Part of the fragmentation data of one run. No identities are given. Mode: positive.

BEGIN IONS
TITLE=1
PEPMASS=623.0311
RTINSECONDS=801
125.9914 166
289.9456 174
331.9535 219
351.9599 153
393.9702 240
413.9763 200
415.9712 220
455.9890 206
475.9944 364
477.9900 432
540.0051 782
558.0162 273
623.0319 999
END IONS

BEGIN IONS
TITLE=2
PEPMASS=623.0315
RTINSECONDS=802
125.9915 125
269.9361 165
289.9435 183
331.9542 302
351.9595 191
393.9721 488
413.9765 287
415.9713 164
455.9890 275
457.9824 136
475.9914 236
477.9897 514
540.0061 779
558.0150 207
623.0316 999
END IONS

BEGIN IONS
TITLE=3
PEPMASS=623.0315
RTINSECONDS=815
289.9419 183
331.9553 268
351.9616 193
353.9550 179
393.9719 404
413.9764 231
415.9748 217
455.9878 332
475.9934 458
477.9896 430
540.0069 916
558.0197 346
623.0294 999
END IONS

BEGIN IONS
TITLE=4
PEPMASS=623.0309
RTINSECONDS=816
125.9921 124
331.9544 204
333.9488 104
351.9598 150
393.9682 374
413.9759 183
415.9734 156
455.9885 207
457.9836 124
475.9935 268
477.9895 332
540.0048 675
558.0172 337
623.0317 999
END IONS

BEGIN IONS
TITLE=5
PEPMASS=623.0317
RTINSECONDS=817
125.9917 155
269.9356 198
289.9446 196
290.9277 127
291.9393 110
331.9536 270
333.9521 116
351.9597 254
393.9711 645
413.9779 252
415.9700 289
455.9878 345
475.9932 401
477.9893 584
540.0060 927
558.0177 275
623.0317 999
END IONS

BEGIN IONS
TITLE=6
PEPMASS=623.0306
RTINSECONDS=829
125.9914 126
291.9399 150
331.9536 256
351.9586 171
353.9553 133
393.9706 375
413.9762 252
415.9741 171
455.9865 233
475.9939 226
477.9879 393
540.0063 714
558.0192 322
623.0312 999
END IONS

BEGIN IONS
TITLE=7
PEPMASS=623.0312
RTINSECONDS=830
289.9426 257
331.9532 285
393.9702 331
413.9756 223
415.9740 194
455.9866 209
475.9930 320
477.9901 388
540.0063 702
558.0182 376
623.0292 999
END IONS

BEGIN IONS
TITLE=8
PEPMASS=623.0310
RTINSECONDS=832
125.9917 164
269.9360 138
289.9422 223
290.9275 140
291.9397 125
331.9556 348
351.9608 239
373.9638 131
393.9726 491
413.9776 312
415.9755 162
455.9878 430
475.9942 408
477.9908 534
540.0069 965
558.0205 325
623.0317 999
END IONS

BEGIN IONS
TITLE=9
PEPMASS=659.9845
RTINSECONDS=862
622.0280 999
623.0328 126
644.0113 120
659.9841 155
END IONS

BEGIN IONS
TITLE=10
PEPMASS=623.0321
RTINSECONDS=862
269.9369 184
289.9427 202
331.9565 143
393.9694 354
413.9766 183
415.9693 185
455.9903 156
475.9915 334
477.9877 386
540.0041 728
558.0170 214
623.0316 999
END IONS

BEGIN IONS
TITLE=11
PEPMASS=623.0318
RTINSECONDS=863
125.9922 152
289.9433 155
331.9546 180
351.9608 132
393.9717 425
413.9789 225
415.9738 156
455.9894 218
475.9940 311
477.9911 493
540.0061 664
558.0182 326
623.0325 999
END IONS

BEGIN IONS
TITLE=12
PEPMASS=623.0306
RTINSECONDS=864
125.9918 150
269.9370 187
289.9438 204
290.9289 181
331.9555 253
351.9605 238
393.9714 390
413.9775 259
415.9719 311
455.9880 374
475.9922 347
477.9891 469
540.0065 820
558.0159 317
623.0305 999
END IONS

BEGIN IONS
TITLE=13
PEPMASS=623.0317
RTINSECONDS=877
331.9557 244
393.9741 348
413.9771 249
415.9704 206
475.9930 242
477.9893 440
540.0065 848
558.0163 267
623.0293 999
END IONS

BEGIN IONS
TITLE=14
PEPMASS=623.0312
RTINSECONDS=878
125.9920 137
269.9384 180
289.9428 263
331.9550 338
351.9633 213
353.9566 134
393.9707 458
413.9785 255
415.9737 160
455.9882 337
475.9915 252
477.9897 353
540.0056 637
558.0176 398
623.0317 999
END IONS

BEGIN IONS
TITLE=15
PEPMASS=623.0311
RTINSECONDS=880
125.9908 157
269.9371 251
287.9487 148
289.9430 249
291.9375 155
331.9538 411
351.9601 316
393.9709 511
413.9778 365
415.9722 290
455.9883 338
475.9913 228
477.9896 619
540.0050 907
558.0172 314
623.0320 999
END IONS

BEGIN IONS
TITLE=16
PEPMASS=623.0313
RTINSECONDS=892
125.9909 136
269.9357 149
287.9470 153
289.9432 262
331.9536 430
351.9606 285
393.9705 642
413.9769 297
415.9713 277
455.9876 388
475.9935 363
477.9902 451
540.0057 999
558.0139 305
623.0316 969
END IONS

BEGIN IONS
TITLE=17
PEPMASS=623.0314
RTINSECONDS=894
393.9689 593
413.9775 206
455.9864 245
475.9941 304
477.9873 363
540.0054 897
558.0190 307
623.0317 999
END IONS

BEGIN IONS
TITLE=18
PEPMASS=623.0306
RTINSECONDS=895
125.9918 233
291.9380 185
331.9525 278
351.9605 216
393.9715 501
413.9775 313
415.9743 260
455.9878 309
475.9952 407
477.9861 546
540.0067 944
558.0181 377
623.0338 999
END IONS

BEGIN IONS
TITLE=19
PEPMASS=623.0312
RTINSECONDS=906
269.9360 201
289.9432 154
290.9297 120
291.9388 116
311.9460 133
331.9550 227
351.9630 215
393.9699 469
413.9763 223
415.9728 225
455.9879 279
475.9937 305
477.9894 472
540.0054 737
558.0167 305
623.0303 999
END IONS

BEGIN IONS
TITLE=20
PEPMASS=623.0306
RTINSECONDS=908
125.9931 138
269.9391 106
289.9436 149
291.9386 105
311.9484 105
329.9585 113
331.9545 356
351.9608 154
393.9718 398
413.9764 237
415.9723 276
455.9892 250
475.9925 270
477.9897 443
540.0081 726
558.0154 278
623.0309 999
END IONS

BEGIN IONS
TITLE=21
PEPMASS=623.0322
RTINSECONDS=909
289.9431 168
290.9270 193
291.9384 163
331.9551 371
351.9602 360
393.9722 531
413.9763 366
415.9727 320
455.9891 434
475.9921 457
477.9890 528
540.0055 960
558.0159 354
623.0309 999
END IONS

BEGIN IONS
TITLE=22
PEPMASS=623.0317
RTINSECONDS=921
269.9352 174
289.9442 179
331.9539 392
393.9709 430
413.9774 353
415.9722 275
455.9878 358
457.9803 143
475.9919 353
477.9915 470
540.0072 898
558.0137 310
623.0306 999
END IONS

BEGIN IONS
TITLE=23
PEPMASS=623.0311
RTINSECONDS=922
125.9918 154
269.9367 119
290.9278 124
331.9548 249
351.9598 165
393.9711 436
413.9770 223
415.9719 170
455.9859 190
475.9936 265
477.9889 402
540.0065 697
558.0156 281
623.0311 999
END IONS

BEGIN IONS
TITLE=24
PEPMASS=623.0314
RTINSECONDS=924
269.9384 139
291.9368 129
331.9544 230
351.9634 238
393.9716 364
413.9755 231
415.9730 173
455.9848 235
475.9941 222
477.9874 415
540.0076 691
558.0148 239
623.0315 999
END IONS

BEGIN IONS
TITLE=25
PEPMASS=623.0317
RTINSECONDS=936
125.9917 184
269.9380 181
290.9278 162
331.9533 377
351.9574 207
393.9700 456
413.9748 253
415.9715 303
455.9872 397
475.9935 395
477.9885 526
540.0071 780
558.0154 309
623.0302 999
END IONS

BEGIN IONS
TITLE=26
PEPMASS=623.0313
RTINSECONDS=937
269.9377 208
274.9309 158
289.9429 346
311.9489 142
329.9574 130
331.9540 298
351.9604 297
393.9710 561
413.9779 282
415.9729 232
455.9878 397
457.9818 168
475.9947 401
477.9905 546
540.0052 956
558.0178 336
623.0314 999
END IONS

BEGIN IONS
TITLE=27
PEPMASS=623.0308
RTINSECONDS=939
125.9911 129
287.9464 140
289.9446 198
290.9275 177
311.9479 131
331.9545 317
351.9603 292
393.9707 533
413.9764 397
415.9741 273
455.9882 302
475.9937 349
477.9891 605
540.0081 999
558.0192 407
623.0322 754
END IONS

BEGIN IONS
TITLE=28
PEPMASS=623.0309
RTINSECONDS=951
289.9435 332
290.9279 170
311.9499 153
331.9543 383
351.9595 218
393.9709 533
413.9764 275
415.9708 234
455.9850 223
475.9944 393
477.9886 448
540.0068 999
558.0176 324
623.0310 979
END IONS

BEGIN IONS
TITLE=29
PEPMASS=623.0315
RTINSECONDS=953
125.9913 166
289.9427 210
290.9255 118
291.9371 135
331.9549 219
351.9590 156
393.9701 464
413.9754 270
415.9719 227
455.9867 224
475.9942 331
477.9904 446
540.0063 730
558.0170 344
623.0328 999
END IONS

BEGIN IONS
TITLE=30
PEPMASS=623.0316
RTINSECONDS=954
125.9923 194
289.9447 244
331.9541 314
351.9597 203
393.9717 349
413.9774 290
415.9751 162
455.9868 327
475.9936 379
477.9904 444
540.0071 757
558.0178 228
623.0305 999
END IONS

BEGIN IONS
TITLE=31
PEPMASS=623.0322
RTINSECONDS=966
269.9382 137
289.9436 215
331.9532 327
351.9614 226
393.9707 390
413.9756 308
415.9742 224
455.9873 272
475.9944 428
477.9906 495
540.0081 939
558.0162 398
623.0317 999
END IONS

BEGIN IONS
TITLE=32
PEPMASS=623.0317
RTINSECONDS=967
125.9911 225
269.9380 135
289.9424 230
290.9289 180
291.9388 163
331.9535 325
351.9581 191
393.9707 570
413.9788 284
415.9711 234
455.9873 369
475.9942 293
477.9897 555
540.0077 816
558.0138 243
623.0307 999
END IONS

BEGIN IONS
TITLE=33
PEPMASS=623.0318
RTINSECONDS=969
269.9364 132
287.9473 107
289.9431 269
331.9540 283
351.9609 157
393.9718 459
413.9757 283
415.9733 210
455.9884 282
475.9926 290
477.9907 389
540.0062 825
558.0148 396
623.0333 999
END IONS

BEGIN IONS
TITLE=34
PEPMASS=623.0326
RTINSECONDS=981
125.9922 170
289.9443 234
291.9402 140
331.9549 304
351.9618 187
393.9700 526
413.9774 359
415.9745 311
455.9869 367
475.9928 402
477.9883 486
540.0070 839
558.0130 281
623.0313 999
END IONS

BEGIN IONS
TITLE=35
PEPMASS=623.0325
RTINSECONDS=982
269.9368 179
289.9448 186
331.9535 176
351.9607 211
353.9568 139
393.9711 480
413.9772 329
415.9713 158
455.9876 242
475.9935 372
477.9878 346
540.0063 780
558.0212 288
623.0311 999
END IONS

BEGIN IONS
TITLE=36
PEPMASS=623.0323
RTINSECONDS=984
125.9919 161
269.9361 162
289.9445 190
291.9391 134
329.9569 132
331.9551 410
351.9613 205
393.9709 360
413.9760 270
415.9731 304
455.9907 332
475.9943 360
477.9911 446
540.0075 761
558.0176 287
623.0323 999
END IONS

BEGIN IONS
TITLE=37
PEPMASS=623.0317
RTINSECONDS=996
125.9919 318
186.9650 178
269.9380 178
287.9473 136
289.9445 306
291.9395 180
331.9558 443
351.9595 345
393.9709 571
413.9762 396
415.9728 278
455.9879 344
475.9915 318
477.9906 563
540.0055 964
558.0211 304
623.0309 999
END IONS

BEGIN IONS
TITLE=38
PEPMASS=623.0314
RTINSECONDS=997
125.9923 171
289.9433 210
331.9537 220
351.9590 220
353.9547 123
393.9703 404
413.9793 157
415.9730 237
455.9878 379
475.9943 308
477.9898 435
540.0057 999
558.0169 281
623.0317 933
END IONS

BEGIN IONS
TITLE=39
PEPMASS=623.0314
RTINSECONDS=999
125.9922 145
269.9396 142
289.9433 166
311.9478 119
331.9541 263
351.9615 192
393.9726 493
413.9792 312
415.9725 218
455.9879 428
475.9937 321
477.9912 437
540.0069 830
541.0100 124
558.0167 264
623.0317 999
END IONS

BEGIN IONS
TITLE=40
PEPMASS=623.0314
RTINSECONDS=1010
269.9370 269
291.9385 157
331.9552 361
351.9590 276
393.9700 535
413.9780 275
415.9727 228
455.9891 286
475.9946 324
477.9875 484
540.0056 807
558.0159 362
623.0298 999
END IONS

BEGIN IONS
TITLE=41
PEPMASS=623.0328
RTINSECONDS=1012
269.9367 187
289.9444 242
329.9595 180
331.9531 331
333.9518 160
351.9594 196
353.9573 164
393.9704 544
413.9781 380
415.9727 258
455.9890 409
475.9934 322
477.9913 583
540.0061 929
558.0158 342
623.0325 999
END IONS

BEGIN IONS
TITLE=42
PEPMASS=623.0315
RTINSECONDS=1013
125.9926 191
291.9384 121
331.9539 279
333.9510 144
351.9611 204
393.9711 357
413.9790 239
415.9738 197
455.9864 271
475.9944 346
477.9893 421
540.0060 752
558.0176 372
623.0326 999
END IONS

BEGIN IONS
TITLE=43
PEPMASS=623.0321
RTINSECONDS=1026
269.9377 104
289.9431 132
331.9533 230
351.9610 182
393.9701 354
413.9774 252
415.9739 124
455.9858 226
475.9924 246
477.9883 324
540.0063 745
558.0142 237
623.0312 999
END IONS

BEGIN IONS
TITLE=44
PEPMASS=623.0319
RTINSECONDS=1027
125.9918 114
289.9430 175
331.9536 346
351.9601 214
393.9709 387
413.9792 320
415.9723 168
455.9882 287
475.9951 342
477.9887 472
540.0062 745
558.0145 335
623.0306 999
END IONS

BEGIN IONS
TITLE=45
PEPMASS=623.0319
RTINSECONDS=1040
289.9447 227
331.9531 254
351.9586 306
393.9724 493
413.9752 274
415.9712 192
455.9859 291
475.9932 450
477.9901 478
540.0046 867
558.0155 337
623.0297 999
END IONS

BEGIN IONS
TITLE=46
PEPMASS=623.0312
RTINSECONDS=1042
289.9436 168
331.9520 213
393.9702 381
413.9759 277
415.9721 191
455.9894 377
475.9899 298
477.9883 344
540.0060 904
558.0151 318
623.0311 999
END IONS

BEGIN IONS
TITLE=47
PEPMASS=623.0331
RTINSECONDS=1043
186.9645 136
269.9386 156
274.9321 170
289.9440 197
331.9554 207
351.9620 345
393.9715 560
413.9799 351
415.9730 314
455.9884 345
475.9929 361
477.9897 476
540.0069 999
558.0165 385
623.0303 971
END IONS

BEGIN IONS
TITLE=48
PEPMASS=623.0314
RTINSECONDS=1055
125.9916 156
289.9452 184
291.9382 156
331.9542 360
393.9704 484
413.9765 226
415.9724 280
455.9877 349
475.9935 323
477.9901 563
540.0074 958
558.0155 368
623.0312 999
END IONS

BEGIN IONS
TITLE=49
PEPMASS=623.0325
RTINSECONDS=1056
125.9896 167
289.9432 217
331.9528 287
351.9597 203
393.9700 629
413.9798 331
415.9733 229
455.9866 307
475.9929 349
477.9908 478
540.0076 927
623.0309 999
END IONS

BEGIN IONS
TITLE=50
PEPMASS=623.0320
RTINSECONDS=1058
289.9436 173
290.9276 180
331.9529 430
351.9607 270
393.9709 590
413.9756 412
415.9723 319
455.9870 355
475.9923 545
477.9894 650
540.0064 867
558.0186 409
623.0301 999
END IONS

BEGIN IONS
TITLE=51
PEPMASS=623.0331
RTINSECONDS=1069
125.9909 228
269.9369 208
289.9443 188
290.9272 146
331.9534 343
351.9613 254
393.9705 442
413.9771 292
415.9737 315
455.9889 341
475.9944 395
477.9891 455
540.0059 835
558.0186 324
623.0305 999
END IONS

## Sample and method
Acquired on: impact
Run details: run type: blank
Title: Burkholderia trimethoprim LB
Accession: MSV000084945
